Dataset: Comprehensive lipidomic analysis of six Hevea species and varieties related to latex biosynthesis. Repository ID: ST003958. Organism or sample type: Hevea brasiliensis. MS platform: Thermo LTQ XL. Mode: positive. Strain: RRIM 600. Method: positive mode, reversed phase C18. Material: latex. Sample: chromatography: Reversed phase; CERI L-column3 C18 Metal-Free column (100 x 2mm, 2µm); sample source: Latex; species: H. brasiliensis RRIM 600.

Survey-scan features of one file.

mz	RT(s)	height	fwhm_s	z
862.8	1628	3.9e3	16	-
281.1	1632	4.3e3	61	-
993.4	1648	5.0e3	32	-
549.5	1648	4.3e3	32	-
790.3	1652	5.1e3	206	-
986.9	1652	4.4e3	40	-
537.5	1656	5.7e3	60	-
888.8	1661	5.6e3	28	-
1031.5	1665	5.7e3	24	-
504.1	1665	3.2e3	85	-
487.3	1669	5.7e3	267	-
498.2	1669	4.9e3	101	-
1095.3	1669	4.4e3	61	-
1081.3	1673	4.7e3	45	-
1188.1	1673	4.3e3	24	-
935.8	1673	4.0e3	45	-
597.3	1677	5.7e3	178	-
714.6	1677	5.7e3	69	-
1470.1	1677	5.3e3	32	-
299.1	1677	5.0e3	65	-
1002.3	1677	4.7e3	65	-
327.3	1689	5.5e3	271	-
519.1	1689	5.2e3	194	-
219.2	1693	5.7e3	93	-
1151.0	1697	5.8e3	16	-
892.8	1697	5.3e3	32	-
809.2	1697	4.8e3	97	-
359.0	1701	6.1e3	222	-
299.0	1701	5.9e3	24	-
281.1	1701	5.0e3	41	-
737.2	1705	4.6e3	45	-
1245.1	1709	5.6e3	36	-
1523.2	1709	5.5e3	24	-
1501.1	1709	4.8e3	24	-
824.8	1713	5.9e3	57	-
431.3	1713	5.3e3	24	-
532.4	1713	4.6e3	65	-
783.4	1713	4.0e3	20	-
1019.3	1717	3.3e3	24	-
369.1	1721	5.7e3	53	-
793.2	1721	5.5e3	149	-
1524.2	1721	5.2e3	36	-
209.1	1725	5.7e3	137	-
219.2	1729	4.3e3	130	-
225.0	1729	4.2e3	49	-
925.2	1729	3.2e3	32	-
1081.3	1733	5.8e3	105	-
1048.3	1733	5.7e3	28	-
299.1	1733	5.4e3	45	-
1211.4	1737	5.3e3	24	-
717.2	1741	4.2e3	41	-
926.3	1741	4.2e3	101	-
523.4	1741	3.2e3	20	-
699.6	1745	5.3e3	130	-
639.2	1745	5.1e3	170	-
976.3	1750	5.9e3	89	-
1584.9	1750	4.5e3	36	-
867.2	1750	3.7e3	65	-
1045.3	1750	3.2e3	36	-
962.9	1754	5.0e3	32	-
1535.5	1762	5.1e3	24	-
965.9	1766	5.3e3	37	-
431.3	1770	5.0e3	73	-
880.8	1770	3.1e3	28	-
225.0	1774	4.8e3	28	-
299.1	1774	4.1e3	37	-
401.1	1778	5.7e3	337	-
793.2	1782	5.4e3	162	-
1096.3	1782	4.7e3	190	-
519.1	1786	4.8e3	73	-
503.1	1794	5.8e3	78	-
498.2	1794	5.1e3	61	-
1048.3	1794	4.3e3	20	-
596.2	1802	5.3e3	81	-
976.3	1802	5.1e3	57	-
415.1	1802	4.7e3	16	-
597.3	1802	4.3e3	83	-
1596.4	1806	5.1e3	24	-
1002.3	1810	3.9e3	32	-
1579.6	1814	5.9e3	40	-
746.3	1814	4.5e3	24	-
281.1	1818	5.3e3	61	-
809.2	1818	4.6e3	41	-
221.1	1818	3.9e3	85	-
1146.6	1818	3.5e3	93	-
299.1	1822	5.4e3	36	-
783.4	1822	4.7e3	32	-
503.1	1826	5.8e3	42	-
639.2	1839	6.1e3	68	-
219.2	1839	4.4e3	30	-
1012.5	1839	4.2e3	42	-
867.2	1839	4.0e3	53	-
746.3	1843	4.0e3	38	-
790.4	1847	5.6e3	70	-
464.8	1851	5.1e3	33	-
569.9	1851	4.7e3	20	-
509.8	1851	3.8e3	36	-
225.0	1855	2.9e3	55	-
223.1	1860	4.1e3	9	-
905.2	1862	5.0e3	41	-
219.2	1865	3.1e3	13	-
226.9	1866	2.9e3	12	-
299.1	1868	5.5e3	13	-
341.1	1869	5.7e3	8	-
249.1	1869	3.4e3	22	-
527.9	1872	2.8e3	7	-
1031.5	1872	2.7e3	5	-
503.1	1872	3.2e3	7	-
708.5	1872	2.8e3	7	-
763.3	1872	2.6e3	9	-
393.1	1873	4.2e3	5	-
884.3	1873	3.2e3	15	-
767.3	1874	5.8e3	43	1
429.1	1875	5.6e3	9	-
401.1	1876	3.6e3	7	-
503.1	1876	2.9e3	4	-
813.2	1877	4.4e3	11	-
1011.5	1877	3.9e3	30	-
341.1	1878	6.0e3	9	-
415.1	1878	3.8e3	11	-
223.1	1879	4.0e3	23	-
520.2	1883	3.2e3	15	-
357.0	1885	5.7e3	11	-
219.2	1890	3.3e3	22	-
503.1	1891	4.5e3	16	-
345.0	1891	4.2e3	18	-
227.0	1902	2.5e3	10	-
225.0	1902	2.3e3	17	-
341.1	1905	5.5e3	26	-
221.1	1906	3.6e3	7	-
497.2	1907	1.9e3	3	-
231.1	1907	1.4e3	10	-
209.1	1908	2.6e3	12	-
223.0	1909	3.3e3	3	-
519.2	1910	4.2e3	17	-
429.1	1910	4.9e3	32	-
281.1	1912	3.9e3	57	-
1129.9	1915	5.6e3	113	-
1146.6	1916	2.6e3	17	-
415.1	1917	2.4e3	8	-
401.1	1918	2.3e3	6	-
219.2	1919	2.6e3	50	-
223.1	1921	2.5e3	17	-
341.1	1922	5.2e3	15	-
221.1	1922	2.6e3	5	-
209.1	1922	2.3e3	5	-
289.0	1925	3.0e3	5	-
299.1	1926	5.1e3	76	-
225.0	1926	1.5e3	9	-
341.1	1928	5.2e3	6	-
341.1	1933	5.3e3	5	-
1306.4	1933	2.1e3	5	-
519.2	1936	2.9e3	16	-
221.1	1938	3.6e3	13	-
341.1	1940	5.1e3	10	-
281.1	1940	3.4e3	45	-
209.1	1942	1.9e3	6	-
1146.6	1942	2.1e3	6	-
219.2	1944	2.0e3	4	-
221.0	1944	3.3e3	6	-
341.1	1948	3.6e3	3	-
221.0	1949	3.2e3	13	-
288.9	1951	3.0e3	18	-
1146.6	1952	2.6e3	6	-
221.0	1954	3.8e3	22	-
503.1	1954	3.3e3	79	-
415.1	1954	2.3e3	8	-
282.9	1954	2.4e3	10	-
219.1	1956	1.9e3	10	-
341.1	1961	4.4e3	23	-
288.9	1961	3.5e3	6	-
401.0	1962	1.9e3	6	-
221.1	1964	2.6e3	6	-
415.0	1966	5.0e3	36	-
221.1	1968	3.9e3	22	-
415.1	1968	4.8e3	4	-
401.1	1968	2.2e3	8	-
1163.6	1969	2.2e3	6	-
1310.0	1970	2.0e3	6	-
223.1	1971	2.1e3	4	-
210.6	1975	1.3e3	7	-
341.1	1979	4.1e3	15	-
503.1	1979	3.1e3	8	-
1146.6	1980	2.6e3	24	-
355.1	1981	5.8e3	6	-
429.1	1986	4.2e3	16	-
503.1	1986	2.5e3	8	-
359.0	1988	3.5e3	14	-
221.1	1988	3.5e3	7	-
355.1	1989	6.0e3	17	-
234.9	1990	1.5e3	7	-
282.9	1991	3.6e3	34	-
221.1	1993	3.8e3	4	-
1163.6	1993	1.9e3	5	-
255.9	1993	3.3e3	16	-
223.1	1994	2.9e3	6	-
219.1	1996	1.7e3	9	-
350.9	1998	2.6e3	15	-
503.1	2000	2.6e3	14	-
341.1	2002	4.2e3	13	-
